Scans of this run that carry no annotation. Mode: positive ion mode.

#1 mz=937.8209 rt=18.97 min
470.4073=3 469.4044=7 411.3886=4 410.3869=32 409.3838=100 219.2111=6 218.1992=3 217.1957=18 206.1996=2 205.1957=14 203.1799=4 192.1829=4 191.1804=33 189.1635=3 163.1488=5 149.1331=9 135.1169=3 123.1172=3 109.1011=5 95.0848=3

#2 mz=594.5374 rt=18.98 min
411.3922=6 410.3871=33 409.3834=100 259.2427=8 245.2259=4 231.2106=9 219.2116=5 217.1953=7 205.1960=14 203.1796=9 191.1796=14 179.1803=4 178.1680=4 177.1639=24 169.1226=15 151.1122=13 149.1329=5 137.1328=7 133.1007=6 123.1154=4 109.1014=7 95.0854=7

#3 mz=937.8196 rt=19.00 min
469.4008=6 411.3875=2 410.3865=30 409.3831=100 219.2108=6 218.1966=2 217.1965=16 205.1957=13 203.1812=5 192.1824=3 191.1799=32 163.1493=4 149.1317=7 135.1180=2 123.1173=2 109.1002=3 95.0858=3

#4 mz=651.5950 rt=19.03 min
603.4926=8 602.4909=15 601.4779=35 413.4026=7 412.4030=24 411.3988=50 410.3866=29 409.3831=100 229.1921=9 221.1530=10 217.1941=10 205.1942=29 203.1813=18 191.1806=43 137.1363=7 135.1186=16 123.1170=11 121.1003=7 111.1139=9 109.1040=12 107.0874=7 97.1011=6

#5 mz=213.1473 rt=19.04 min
200.0630=6 198.1528=5 197.1133=16 196.1432=7 195.1301=100 188.8020=5 181.0575=6 179.0961=27 169.0811=7 162.9930=22 161.1301=7 145.0436=74 143.1075=6 131.0318=7 129.0450=44 121.0703=8 113.0139=12 111.0353=6 107.0499=6 101.0483=6 86.0809=8 83.0591=8

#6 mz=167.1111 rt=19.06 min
151.0970=13 150.0577=10 149.0953=47 139.1133=18 139.0887=7 132.0887=8 131.0858=19 125.0597=13 124.0887=15 122.1022=8 121.1002=100 111.0451=46 108.0512=9 107.0878=12 107.0486=67 105.0661=7 97.0617=7 95.0473=7 93.0682=41 83.0494=12 81.0697=24 79.0527=23

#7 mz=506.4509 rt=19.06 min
491.4154=13 490.4168=41 489.4800=4 489.4143=100 475.4092=4 472.4023=3 471.4051=7

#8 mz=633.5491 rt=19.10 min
601.4818=14 410.3874=13 409.3835=100 231.2114=3 229.1954=17 219.2113=11 217.1926=5 205.1931=10 203.1806=10 191.1814=6 189.1640=4 179.1862=3 177.1654=3 167.1069=12 161.1316=3 149.1326=7 149.0966=3 137.1298=5 123.1152=3 109.1004=5 95.0856=4 81.0705=3

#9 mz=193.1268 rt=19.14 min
176.1113=5 175.1129=69 157.0988=10 148.1260=4 147.1164=66 142.0751=5 134.0671=23 133.0655=100 119.0874=20 119.0489=21 111.0789=7 109.0988=13 108.0514=8 107.0840=25 107.0488=20 106.0722=9 105.0702=64 95.0842=7 91.0540=16 83.0491=5 79.0532=16 71.0845=5

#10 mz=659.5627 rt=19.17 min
657.6082=4 645.5866=13 644.5898=37 643.6530=9 643.5890=100 625.5768=8 409.3807=11 393.3086=3 392.3110=5 391.3062=10 227.1987=5 195.1425=3 193.1223=7 177.1266=4 171.0121=20 155.0231=8 153.0084=5 137.0152=4 121.0114=7 109.1007=7 89.0597=3 88.0763=45

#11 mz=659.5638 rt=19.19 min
657.5910=5 645.6006=13 644.5911=38 643.5884=100 625.5626=5 411.3961=13 410.3911=5 409.3885=17 407.2977=5 391.3077=22 253.1788=8 239.1444=7 229.1881=5 227.2080=4 205.1932=4 193.1218=10 191.1843=6 172.0169=4 171.0137=25 155.0241=5 95.0861=4 88.0747=33

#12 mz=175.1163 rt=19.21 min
157.1232=6 151.9708=7 150.9764=13 148.1114=4 147.1157=35 147.0816=7 134.0663=7 133.0657=100 132.9613=8 131.0817=4 131.0453=4 129.0774=4 121.0661=4 120.0490=4 119.0853=10 118.0830=7 107.0500=19 106.0732=4 105.0702=20 104.0478=4 91.0570=4 81.0693=9

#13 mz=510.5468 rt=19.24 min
508.5813=100 492.4197=8 491.4204=11 452.4786=3 381.3276=2

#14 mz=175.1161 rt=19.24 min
161.9742=3 160.9714=3 160.0848=3 157.0983=2 156.0411=4 150.9725=5 147.1157=22 147.0748=5 145.1051=3 139.0795=3 134.9678=2 133.0644=100 132.0918=4 121.0639=2 119.0843=6 119.0470=3 107.0502=17 105.0690=23 91.0551=4 81.0818=3

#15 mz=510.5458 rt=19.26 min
508.5821=100 494.3476=2 492.4250=7 491.4120=18 473.4031=2 381.3249=3

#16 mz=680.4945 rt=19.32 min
665.4547=11 664.4553=47 663.4525=100 608.3922=10 607.3881=23 552.3289=3 551.3290=7 88.0754=7

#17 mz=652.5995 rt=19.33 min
611.4751=9 601.4791=12 411.3961=9 410.3835=40 409.3816=100 271.2489=9 259.2459=9 229.1965=19 219.2138=7 217.1938=13 205.1944=16 203.1782=20 191.1799=10 189.1643=13 189.0847=6 179.1809=6 151.1571=6 149.1330=15 137.1353=6 123.1148=7 109.1035=8 95.0848=7

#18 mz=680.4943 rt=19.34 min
665.4584=11 664.4559=48 663.4537=100 609.3973=2 608.3937=11 607.3906=28 552.3318=3 551.3282=8

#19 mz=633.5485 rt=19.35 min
601.4926=33 410.3813=20 409.3826=100 299.2690=6 259.2357=10 257.2284=7 231.2066=9 217.2001=8 205.1934=6 203.1771=9 193.1945=7 189.1711=7 175.1471=9 167.1043=5 163.1462=5 151.1472=8 149.1390=11 147.1159=10 137.1286=6 135.1230=7 109.1005=11 95.0850=19

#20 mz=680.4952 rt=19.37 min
665.4592=8 664.4577=47 663.4553=100 608.3931=9 607.3914=22 552.3324=2 551.3279=7

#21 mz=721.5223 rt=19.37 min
664.4510=25 663.5108=13 663.4509=100 607.3926=33 411.3957=11 409.3828=16 398.0074=10 346.9948=10 345.0066=12 294.2168=11 293.2105=11 88.0813=14

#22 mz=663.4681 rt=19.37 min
645.5829=3 644.5868=7 623.4812=3 609.3981=8 608.4890=2 608.4750=2 608.3944=40 607.3890=100 553.3399=2 552.3328=22 551.3289=59 496.2676=6 495.2658=19 409.3863=3 171.0132=3 88.0770=3

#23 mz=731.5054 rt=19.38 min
717.6387=5 716.6200=23 715.6238=37 666.4532=5 666.4056=3 665.4729=10 664.4577=40 663.5776=4 663.4467=100 608.3932=3 607.3900=27 551.3182=6 461.3275=3 360.9771=5 209.0454=6 191.1803=5 105.0696=6 102.0877=6 89.0591=4 88.0750=5 82.0728=4 70.0452=35

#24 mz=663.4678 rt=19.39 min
645.5947=4 644.5859=7 643.5895=4 609.3997=10 608.4753=3 608.3933=39 607.3906=100 553.3320=3 552.3317=17 551.3275=47 496.2658=5 495.2648=16 409.3817=4 191.1797=2 171.0151=2

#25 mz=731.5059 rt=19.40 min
717.6354=4 716.6276=18 715.6969=3 715.6278=43 697.6227=5 665.4565=5 664.4559=40 663.4490=100 608.3962=3 607.3864=13 552.3529=4 551.3268=5 461.3277=7 356.9159=6 354.9221=5 303.2327=5 210.0567=3 209.0543=8 205.1917=3 130.1621=4 81.0709=4 70.0485=30

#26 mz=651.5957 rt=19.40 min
603.4818=5 602.4864=4 601.4894=10 424.3999=3 411.3968=4 410.3872=19 409.4366=6 409.3815=100 271.2458=3 259.2450=5 229.1972=18 219.2103=5 217.1963=5 205.1958=10 203.1798=13 191.1802=9 189.1682=5 177.1642=6 137.1297=5 123.1144=5 121.1008=6 109.0992=5

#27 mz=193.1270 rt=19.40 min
176.1148=5 175.1120=84 151.0788=6 147.1171=91 147.0798=7 137.0592=9 134.0669=16 133.1037=15 133.0647=100 125.0983=4 119.0849=20 119.0480=20 115.0572=4 109.1005=11 107.0850=15 107.0505=11 106.0734=7 105.0700=46 95.0838=7 93.0689=8 91.0527=26 79.0548=6

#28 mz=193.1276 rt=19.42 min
176.1164=6 175.1132=74 157.0989=4 151.0753=8 147.1171=75 147.0803=5 137.0600=7 134.0671=8 133.1042=4 133.0649=100 129.0711=5 125.0956=3 120.0861=3 119.0863=14 119.0499=6 109.1030=6 108.0908=4 107.0850=12 107.0494=13 105.0704=38 91.0539=13 79.0530=7

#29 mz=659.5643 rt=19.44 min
657.5985=10 645.5831=9 644.5929=40 643.5891=100 625.5854=7 616.5087=9 615.5090=4 409.3826=6 391.3104=12 278.2521=2 227.2028=3 205.2023=5 191.1817=4 177.1008=2 171.0140=11 155.0220=3 153.0047=7 149.1343=2 147.1260=4 137.0092=7 121.0133=4 109.0985=2

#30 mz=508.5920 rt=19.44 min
492.4183=5 491.4745=6 491.4169=19 490.4180=60 489.4713=7 489.4162=100 476.4052=3 475.3948=3 474.4110=5 473.4698=2 473.4074=3 472.4100=4 471.4068=7 455.4654=4 452.4785=4 237.1329=2 153.0427=3

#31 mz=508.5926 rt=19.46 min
493.3588=2 492.4908=2 492.4115=5 491.4771=5 491.4181=22 490.4141=49 489.4163=100 475.4012=4 473.4738=5 472.4131=6 471.4050=5 455.4572=3 452.4801=3

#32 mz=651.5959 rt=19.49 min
602.4875=5 601.4904=8 410.3859=19 409.4344=5 409.3833=100 259.2414=3 257.2287=4 231.2203=3 229.1951=22 219.2108=5 217.1926=5 205.1964=16 203.1791=16 191.1798=7 189.1658=7 179.1797=5 177.1644=7 163.1471=4 149.1308=3 137.1319=6 109.1009=3 95.0846=4

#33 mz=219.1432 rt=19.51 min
201.1296=59 177.0891=22 174.1405=31 173.1345=100 163.0731=22 159.1173=49 159.0813=72 149.0612=20 145.0634=37 135.1219=20 133.1036=41 133.0621=17 132.0895=18 131.0860=71 121.0662=18 118.0749=14 117.0698=34 107.0837=18 107.0484=16 95.0941=19 93.0688=19 91.0541=30

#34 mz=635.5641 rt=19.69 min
603.4888=7 602.4821=30 601.4849=78 411.3946=38 410.3831=32 409.3823=100 259.2442=7 257.2256=8 217.1988=7 209.1567=8 205.1915=6 203.1791=7 193.1936=6 191.1790=18 189.1665=9 151.1476=10 149.1350=11 137.1324=20 123.1195=7 109.1033=15 95.0844=12 81.0672=10

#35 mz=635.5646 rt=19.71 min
603.4888=11 602.4897=30 601.4833=54 411.3957=43 410.3841=24 409.3826=100 259.2427=11 219.2140=5 209.1539=13 205.1993=10 203.1802=5 191.1799=17 189.1630=7 175.1539=6 165.1682=8 163.1476=5 151.1531=6 149.1308=5 137.1313=18 135.1169=12 109.1054=12 95.0850=6

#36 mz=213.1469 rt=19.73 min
198.1170=14 197.1053=16 196.1337=14 195.1289=78 179.0969=7 171.0748=6 153.1148=6 149.0005=6 145.1050=6 145.0654=12 145.0440=72 132.0348=10 131.9296=8 129.0504=100 128.0338=6 127.0317=21 126.8981=8 118.0858=6 111.0384=13 108.0787=8 79.0274=7 77.0047=7

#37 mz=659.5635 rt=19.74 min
657.5997=11 645.5787=12 644.5867=33 643.5869=100 625.6158=5 625.5673=13 617.5027=7 616.5132=14 409.3852=21 392.3177=11 391.3098=18 227.1966=21 219.2133=5 171.0121=19 155.0178=11 153.0054=12 149.1338=7 137.0298=7 137.0084=13 135.0330=6 121.0150=5 70.0452=7

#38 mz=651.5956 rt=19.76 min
602.4860=8 601.4776=10 423.4018=6 410.3838=15 409.4214=10 409.3813=100 231.2142=7 229.1961=15 219.2169=5 217.1964=6 205.1978=12 203.1817=9 191.1802=15 189.1633=8 179.1807=5 177.1655=7 163.1496=5 149.1349=4 137.1302=6 123.1163=4 109.1016=7 95.0846=4

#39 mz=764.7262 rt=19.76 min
762.5850=12 748.7127=11 747.7124=54 746.7045=100 729.6906=5 728.6872=15 508.4733=14 466.4638=16 316.2886=8 299.2755=6 298.2737=33 281.2663=15 280.2646=64 263.2360=30 262.2550=39 245.2317=6 149.1312=6 133.1002=5 123.1163=10 119.0913=6 95.0840=10 74.0600=5

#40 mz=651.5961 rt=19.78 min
602.4847=4 601.4835=11 423.4013=8 410.3870=21 409.3824=100 259.2373=4 231.2166=6 229.1966=11 219.2144=5 217.1972=6 205.1958=5 203.1815=13 191.1790=7 189.1716=4 179.1823=6 177.1656=6 151.1507=3 149.1337=3 123.1163=4 121.1041=3 111.1169=3 109.1009=4

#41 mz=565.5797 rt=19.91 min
563.4788=5 548.4424=7 547.4385=11 398.3863=12 397.3836=21 328.3405=19 327.3370=80 311.3152=9 310.3112=42 309.3269=53 300.3077=20 299.3059=100 283.2831=11 282.2803=54 281.2952=55 189.1636=7 177.1646=12 175.1488=6 167.1069=6 163.1476=12 161.1341=5 109.1013=6

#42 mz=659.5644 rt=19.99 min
657.5989=11 645.5811=10 644.6594=5 644.5872=45 643.5867=100 626.5862=6 625.5762=7 410.3841=4 409.3814=9 407.3084=5 391.3515=6 391.3452=9 391.3041=15 227.1993=4 203.1765=4 191.1821=5 175.1089=4 171.0151=22 155.0197=9 153.0028=8 137.1378=4 121.0102=6

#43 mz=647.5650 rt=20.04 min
601.4929=4 411.3972=7 410.3944=35 409.3923=100 299.2791=4 229.2001=22 221.1568=5 219.2157=6 217.1997=12 205.1996=15 203.1835=17 191.1845=16 189.1657=6 181.1284=4 179.1840=4 177.1658=6 149.1370=10 137.1350=5 123.1218=6 109.1030=7 93.0732=5 88.0777=10

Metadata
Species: Euphorbia horrida
Acquired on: Maxis II q-TOF
Study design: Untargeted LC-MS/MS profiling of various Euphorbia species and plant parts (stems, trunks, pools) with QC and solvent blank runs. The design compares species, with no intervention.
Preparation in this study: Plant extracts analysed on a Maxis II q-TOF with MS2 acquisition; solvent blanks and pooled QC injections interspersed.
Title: Various plant parts
